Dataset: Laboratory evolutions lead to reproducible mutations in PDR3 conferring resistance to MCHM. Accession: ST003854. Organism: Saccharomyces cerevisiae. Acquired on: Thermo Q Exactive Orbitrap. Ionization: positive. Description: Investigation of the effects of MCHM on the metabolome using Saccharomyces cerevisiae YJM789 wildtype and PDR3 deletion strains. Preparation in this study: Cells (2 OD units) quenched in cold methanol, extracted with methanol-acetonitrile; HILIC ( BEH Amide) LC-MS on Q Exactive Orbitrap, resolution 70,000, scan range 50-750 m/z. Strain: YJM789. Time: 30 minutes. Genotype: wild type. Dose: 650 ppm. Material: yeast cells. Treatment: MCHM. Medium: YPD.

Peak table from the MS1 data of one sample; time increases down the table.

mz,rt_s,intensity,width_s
245.125,170,4.3e5,4
159.077,170,3.2e5,8
243.140,170,3.0e5,4
301.661,170,2.9e5,3
217.106,170,2.5e5,7
329.182,171,1.8e6,3
158.087,171,1.0e6,4
187.606,171,7.8e5,4
352.664,171,7.3e5,5
188.613,171,7.2e5,5
142.098,171,7.0e5,4
194.601,171,6.7e5,4
393.212,171,6.7e5,4
359.172,171,5.3e5,3
387.691,171,4.6e5,5
214.130,171,4.4e5,6
203.103,171,4.1e5,4
171.082,171,3.8e5,4
273.156,171,3.6e5,6
295.631,171,3.3e5,4
83.050,171,2.6e5,34
129.103,172,1.4e6,7
356.691,172,1.4e6,4
248.137,172,1.3e6,4
131.579,172,1.3e6,4
147.588,172,1.2e6,5
549.776,172,1.1e6,4
521.762,172,1.1e6,4
90.008,172,1.0e6,12
209.606,172,9.9e5,7
305.182,172,9.8e5,5
262.151,172,8.8e5,6
718.345,172,6.8e5,3
253.117,172,6.2e5,6
267.120,172,5.9e5,6
186.124,172,5.9e5,4
231.122,172,5.7e5,4
274.127,172,4.7e5,3
260.112,172,4.5e5,5
363.693,172,4.3e5,4
166.600,172,4.2e5,6
586.269,172,4.1e5,4
294.168,172,3.5e5,4
90.508,172,2.2e6,5
307.649,172,2.1e6,5
397.676,172,1.8e6,3
160.085,172,1.6e6,4
123.056,172,1.5e6,22
439.728,172,1.2e6,5
138.066,172,8.9e5,6
189.105,172,7.2e5,5
195.603,172,7.1e5,8
629.800,172,6.2e5,3
323.164,172,5.7e5,3
145.085,172,5.7e5,6
272.021,172,4.9e5,10
319.162,172,3.8e5,6
324.651,172,3.8e5,3
292.534,172,3.5e5,7
110.014,172,2.9e5,19
271.651,173,1.9e6,4
351.675,173,1.9e6,4
133.585,173,1.8e6,5
343.677,173,1.6e6,4
110.016,173,1.4e6,3
301.649,173,1.3e6,4
416.196,173,9.9e5,4
524.763,173,8.8e5,4
473.716,173,7.6e5,6
473.218,173,5.8e5,3
246.109,173,4.8e5,6
175.108,173,4.6e5,6
289.162,173,4.5e5,6
266.161,173,4.4e5,4
188.595,173,4.3e5,9
117.028,173,4.3e5,22
131.082,174,1.8e6,4
406.207,174,1.8e6,4
261.156,174,1.4e6,4
532.268,174,1.3e6,4
201.603,174,7.6e5,4
262.123,174,6.1e5,3
230.612,174,4.8e5,6
448.215,174,4.6e5,6
419.163,174,4.4e5,3
450.713,174,4.3e5,4
420.209,174,4.0e5,4
160.090,174,3.8e5,3
230.132,174,3.4e5,5
153.011,174,2.2e5,64
396.161,175,1.5e6,3
110.024,175,1.5e6,22
498.741,175,1.3e6,3
527.880,175,1.2e6,4
146.087,175,1.1e6,3
252.127,175,1.1e6,6
396.412,175,9.5e5,3
437.699,175,8.5e5,5
419.214,175,6.8e5,3
340.472,175,6.8e5,4
